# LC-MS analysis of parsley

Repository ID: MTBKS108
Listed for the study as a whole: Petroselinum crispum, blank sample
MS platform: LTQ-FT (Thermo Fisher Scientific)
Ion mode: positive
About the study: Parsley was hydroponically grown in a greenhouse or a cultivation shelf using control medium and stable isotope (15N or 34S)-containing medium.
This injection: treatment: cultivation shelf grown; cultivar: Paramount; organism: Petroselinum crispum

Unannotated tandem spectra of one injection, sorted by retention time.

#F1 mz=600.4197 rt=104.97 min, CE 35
[
MZ=207.1194|INT=70
MZ=221.2012|INT=284
MZ=223.1892|INT=77
MZ=233.0702|INT=90
MZ=235.2299|INT=53
MZ=237.2301|INT=139
MZ=251.2845|INT=53
MZ=287.2277|INT=56
MZ=299.3583|INT=73
MZ=313.3655|INT=60
MZ=352.3754|INT=268
MZ=364.4002|INT=80
MZ=365.3843|INT=88
MZ=373.3250|INT=57
MZ=377.3881|INT=95
MZ=378.3614|INT=71
MZ=391.3930|INT=85
MZ=441.3505|INT=74
MZ=449.3049|INT=160
MZ=490.4318|INT=74
MZ=507.4308|INT=999
MZ=508.4796|INT=528
MZ=520.3442|INT=251
MZ=541.4180|INT=49
MZ=563.4830|INT=103
MZ=564.4584|INT=72
MZ=581.4694|INT=763
MZ=582.5342|INT=562
]

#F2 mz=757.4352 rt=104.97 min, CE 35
[
MZ=249.3034|INT=82
MZ=301.3360|INT=65
MZ=367.2599|INT=124
MZ=439.4347|INT=70
MZ=463.2602|INT=69
MZ=473.3661|INT=66
MZ=493.3143|INT=61
MZ=507.3544|INT=999
MZ=512.2715|INT=53
MZ=517.3690|INT=61
MZ=524.4836|INT=54
MZ=525.2816|INT=66
MZ=531.1898|INT=61
MZ=571.1580|INT=53
MZ=575.5945|INT=57
MZ=594.3085|INT=111
MZ=597.1359|INT=78
MZ=617.5579|INT=65
MZ=627.5112|INT=95
MZ=631.4204|INT=86
MZ=651.6461|INT=53
MZ=696.5623|INT=99
MZ=697.4561|INT=57
MZ=699.2890|INT=97
MZ=707.6273|INT=126
MZ=716.4029|INT=61
MZ=738.7737|INT=481
MZ=739.7647|INT=130
]

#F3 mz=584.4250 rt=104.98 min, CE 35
[
MZ=195.0343|INT=76
MZ=197.1906|INT=92
MZ=207.1595|INT=105
MZ=209.2145|INT=114
MZ=221.1661|INT=157
MZ=223.2066|INT=92
MZ=237.2581|INT=103
MZ=247.1780|INT=101
MZ=273.2203|INT=98
MZ=277.1792|INT=108
MZ=285.2114|INT=63
MZ=291.3657|INT=63
MZ=353.6980|INT=99
MZ=354.3101|INT=378
MZ=379.1763|INT=76
MZ=403.4245|INT=101
MZ=425.9393|INT=78
MZ=483.9745|INT=69
MZ=491.6508|INT=232
MZ=492.4725|INT=999
MZ=509.6048|INT=137
MZ=535.4186|INT=103
MZ=547.6010|INT=101
MZ=548.5432|INT=69
MZ=551.5853|INT=63
MZ=565.4476|INT=637
MZ=566.4532|INT=674
MZ=567.3341|INT=190
]

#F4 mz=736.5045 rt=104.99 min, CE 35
[
MZ=307.3473|INT=116
MZ=309.2857|INT=55
MZ=539.6066|INT=223
MZ=557.4665|INT=999
MZ=701.4209|INT=91
MZ=718.5806|INT=124
MZ=719.6037|INT=129
]

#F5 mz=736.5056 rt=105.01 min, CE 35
[
MZ=307.2403|INT=98
MZ=309.3115|INT=48
MZ=447.3538|INT=66
MZ=465.3702|INT=43
MZ=539.5505|INT=152
MZ=557.4791|INT=999
MZ=701.3600|INT=100
MZ=717.5493|INT=160
MZ=718.5480|INT=77
MZ=719.4551|INT=36
]

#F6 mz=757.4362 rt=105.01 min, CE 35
[
MZ=237.1616|INT=79
MZ=302.0033|INT=74
MZ=337.2401|INT=89
MZ=401.2288|INT=73
MZ=449.4918|INT=89
MZ=487.2028|INT=83
MZ=491.3571|INT=186
MZ=507.3365|INT=999
MZ=548.3629|INT=83
MZ=555.2558|INT=109
MZ=557.6220|INT=73
MZ=575.6425|INT=79
MZ=579.4720|INT=114
MZ=589.4891|INT=89
MZ=594.3890|INT=104
MZ=609.5970|INT=99
MZ=613.6602|INT=89
MZ=629.0339|INT=87
MZ=642.0370|INT=73
MZ=649.3325|INT=73
MZ=707.5824|INT=89
MZ=715.4420|INT=155
MZ=724.4869|INT=103
MZ=725.4302|INT=147
MZ=726.2493|INT=69
MZ=738.1105|INT=138
MZ=739.4711|INT=692
MZ=744.2763|INT=199
]

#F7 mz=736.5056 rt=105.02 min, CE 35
[
MZ=307.3329|INT=105
MZ=447.4025|INT=36
MZ=465.3506|INT=40
MZ=524.5651|INT=31
MZ=539.5757|INT=199
MZ=557.4288|INT=999
MZ=602.3416|INT=33
MZ=701.2318|INT=66
MZ=718.5759|INT=127
MZ=719.3786|INT=141
]

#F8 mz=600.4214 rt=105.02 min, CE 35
[
MZ=199.0824|INT=64
MZ=206.9980|INT=79
MZ=209.0775|INT=67
MZ=221.1332|INT=374
MZ=222.1577|INT=71
MZ=233.1539|INT=61
MZ=237.1791|INT=139
MZ=251.2229|INT=89
MZ=261.2806|INT=78
MZ=288.9936|INT=92
MZ=297.2281|INT=70
MZ=299.3265|INT=78
MZ=301.3292|INT=112
MZ=325.2768|INT=90
MZ=352.3656|INT=246
MZ=365.3165|INT=73
MZ=374.4469|INT=61
MZ=378.4550|INT=60
MZ=391.4188|INT=73
MZ=419.3729|INT=69
MZ=449.3349|INT=260
MZ=507.4196|INT=999
MZ=508.5156|INT=550
MZ=520.2946|INT=401
MZ=564.5955|INT=110
MZ=581.4980|INT=484
MZ=582.4437|INT=917
MZ=585.4488|INT=105
]

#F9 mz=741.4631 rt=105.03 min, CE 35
[
MZ=491.3595|INT=999
]

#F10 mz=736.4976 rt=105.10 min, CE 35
[
MZ=557.5513|INT=999
MZ=690.0013|INT=341
]

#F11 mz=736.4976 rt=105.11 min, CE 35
[
MZ=484.3425|INT=999
]

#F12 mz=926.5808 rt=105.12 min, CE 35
[
MZ=585.8220|INT=778
MZ=827.5369|INT=999
]

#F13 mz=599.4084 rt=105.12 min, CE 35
[
MZ=207.1233|INT=31
MZ=209.1771|INT=31
MZ=221.1685|INT=131
MZ=281.2732|INT=64
MZ=364.3306|INT=42
MZ=365.4481|INT=35
MZ=377.3918|INT=49
MZ=391.3038|INT=42
MZ=415.3183|INT=31
MZ=441.4567|INT=83
MZ=489.4111|INT=42
MZ=493.3693|INT=35
MZ=507.4127|INT=999
MZ=563.4130|INT=98
MZ=581.5052|INT=427
]

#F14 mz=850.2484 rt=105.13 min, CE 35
[
MZ=327.1506|INT=578
MZ=429.1036|INT=535
MZ=490.5799|INT=449
MZ=503.3819|INT=533
MZ=555.4418|INT=450
MZ=761.9848|INT=450
MZ=776.5237|INT=620
MZ=790.7607|INT=620
MZ=800.5027|INT=827
MZ=804.4106|INT=749
MZ=813.2959|INT=363
MZ=821.7234|INT=578
MZ=834.2230|INT=999
]

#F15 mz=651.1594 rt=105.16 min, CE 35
[
MZ=271.0862|INT=999
MZ=433.1097|INT=57
MZ=475.2145|INT=38
MZ=519.1434|INT=647
MZ=565.1882|INT=62
]

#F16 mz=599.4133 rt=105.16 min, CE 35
[
MZ=209.1555|INT=57
MZ=221.2124|INT=160
MZ=237.2281|INT=37
MZ=247.1156|INT=37
MZ=281.2980|INT=44
MZ=359.3925|INT=32
MZ=364.3461|INT=52
MZ=365.3828|INT=49
MZ=377.3482|INT=95
MZ=391.3771|INT=53
MZ=415.2955|INT=51
MZ=417.3040|INT=35
MZ=441.4737|INT=52
MZ=493.4722|INT=41
MZ=507.4674|INT=999
MZ=563.5679|INT=62
MZ=581.5135|INT=500
]

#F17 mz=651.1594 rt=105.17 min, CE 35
[
MZ=271.1062|INT=999
MZ=272.1129|INT=201
MZ=433.1047|INT=37
MZ=475.1968|INT=38
MZ=519.1497|INT=624
MZ=520.2109|INT=220
MZ=565.0960|INT=58
]

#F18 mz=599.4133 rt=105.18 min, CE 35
[
MZ=198.9753|INT=63
MZ=220.9751|INT=179
MZ=222.0359|INT=95
MZ=223.1924|INT=58
MZ=312.1261|INT=133
MZ=363.2880|INT=61
MZ=384.0654|INT=79
MZ=392.3151|INT=53
MZ=417.2462|INT=55
MZ=507.4326|INT=542
MZ=508.5223|INT=999
MZ=520.0392|INT=94
MZ=525.6080|INT=104
MZ=528.2486|INT=78
MZ=541.0416|INT=64
MZ=553.8616|INT=169
MZ=556.9473|INT=55
MZ=558.7827|INT=109
MZ=559.7197|INT=70
MZ=562.8560|INT=62
MZ=564.5022|INT=216
MZ=566.7691|INT=66
MZ=577.8881|INT=85
MZ=579.2253|INT=191
MZ=580.0320|INT=66
MZ=581.2288|INT=220
MZ=582.4858|INT=899
MZ=590.7060|INT=91
]

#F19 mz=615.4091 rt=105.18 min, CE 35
[
MZ=221.1130|INT=58
MZ=224.7956|INT=69
MZ=271.2151|INT=66
MZ=285.3209|INT=46
MZ=286.1630|INT=274
MZ=287.2869|INT=90
MZ=347.3911|INT=36
MZ=363.4026|INT=39
MZ=430.2375|INT=42
MZ=468.8662|INT=48
MZ=477.4340|INT=52
MZ=522.2299|INT=53
MZ=523.4048|INT=999
MZ=541.1899|INT=44
MZ=554.7752|INT=38
MZ=569.7406|INT=59
MZ=572.1435|INT=92
MZ=573.2047|INT=118
MZ=574.0642|INT=535
MZ=575.8353|INT=56
MZ=579.9561|INT=40
MZ=586.9274|INT=55
MZ=590.7944|INT=67
MZ=591.6839|INT=233
MZ=594.4575|INT=135
MZ=596.6741|INT=99
MZ=597.5346|INT=502
MZ=603.4509|INT=40
]

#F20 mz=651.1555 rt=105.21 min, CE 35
[
MZ=271.0710|INT=999
MZ=433.1352|INT=53
MZ=475.1721|INT=33
MZ=519.1523|INT=636
MZ=565.1574|INT=62
]

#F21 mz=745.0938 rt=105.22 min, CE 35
[
MZ=703.9536|INT=999
MZ=720.9702|INT=61
MZ=721.8221|INT=117
]

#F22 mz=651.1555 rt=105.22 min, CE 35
[
MZ=271.0844|INT=999
MZ=272.0891|INT=296
MZ=433.1145|INT=32
MZ=475.1575|INT=38
MZ=519.1552|INT=625
MZ=520.2277|INT=341
MZ=565.1263|INT=69
MZ=566.1291|INT=32
]

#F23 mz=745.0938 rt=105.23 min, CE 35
[
MZ=674.8229|INT=51
MZ=700.0043|INT=40
MZ=704.0653|INT=999
MZ=705.1181|INT=651
MZ=721.6089|INT=158
MZ=722.6052|INT=152
MZ=727.9127|INT=37
]

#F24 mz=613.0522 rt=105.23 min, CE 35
[
MZ=357.1034|INT=50
MZ=522.9053|INT=52
MZ=526.9708|INT=31
MZ=538.8818|INT=36
MZ=566.9741|INT=30
MZ=572.0396|INT=999
MZ=589.0970|INT=77
MZ=589.8110|INT=347
MZ=594.6087|INT=34
]

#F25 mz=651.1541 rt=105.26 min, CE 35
[
MZ=271.1131|INT=999
MZ=433.1689|INT=61
MZ=475.2147|INT=38
MZ=519.1494|INT=626
MZ=565.1359|INT=68
]

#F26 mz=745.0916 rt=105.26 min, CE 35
[
MZ=704.0038|INT=999
MZ=721.6124|INT=227
]

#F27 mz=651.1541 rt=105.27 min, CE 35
[
MZ=271.0749|INT=999
MZ=272.0968|INT=244
MZ=433.1658|INT=45
MZ=475.2834|INT=34
MZ=519.1376|INT=645
MZ=520.1483|INT=284
MZ=565.1169|INT=59
]

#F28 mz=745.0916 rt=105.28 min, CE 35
[
MZ=644.3238|INT=34
MZ=655.4121|INT=42
MZ=657.1165|INT=32
MZ=657.7568|INT=35
MZ=674.0241|INT=34
MZ=699.9236|INT=88
MZ=703.9575|INT=622
MZ=705.0283|INT=999
MZ=721.9406|INT=220
MZ=723.0322|INT=85
MZ=727.8680|INT=47
MZ=737.0197|INT=37
]

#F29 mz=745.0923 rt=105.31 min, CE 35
[
MZ=703.4404|INT=71
MZ=704.1316|INT=999
MZ=721.0533|INT=59
MZ=721.6753|INT=208
MZ=722.3640|INT=48
MZ=726.9329|INT=49
]

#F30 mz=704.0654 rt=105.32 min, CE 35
[
MZ=342.0732|INT=245
MZ=384.1168|INT=396
MZ=410.1656|INT=377
MZ=426.0703|INT=457
MZ=437.9882|INT=204
MZ=450.2113|INT=196
MZ=486.1127|INT=999
MZ=503.8087|INT=72
MZ=527.9470|INT=100
MZ=536.0477|INT=151
MZ=554.0414|INT=74
MZ=555.0884|INT=63
MZ=570.1381|INT=75
MZ=572.0352|INT=831
MZ=573.1223|INT=180
MZ=582.1228|INT=97
MZ=595.5700|INT=70
MZ=599.9620|INT=362
MZ=613.8635|INT=111
MZ=618.0964|INT=249
MZ=642.9978|INT=59
MZ=650.4670|INT=63
MZ=656.0632|INT=250
MZ=657.3168|INT=109
MZ=668.2335|INT=66
MZ=674.1344|INT=512
MZ=685.6813|INT=134
MZ=686.4666|INT=95
]
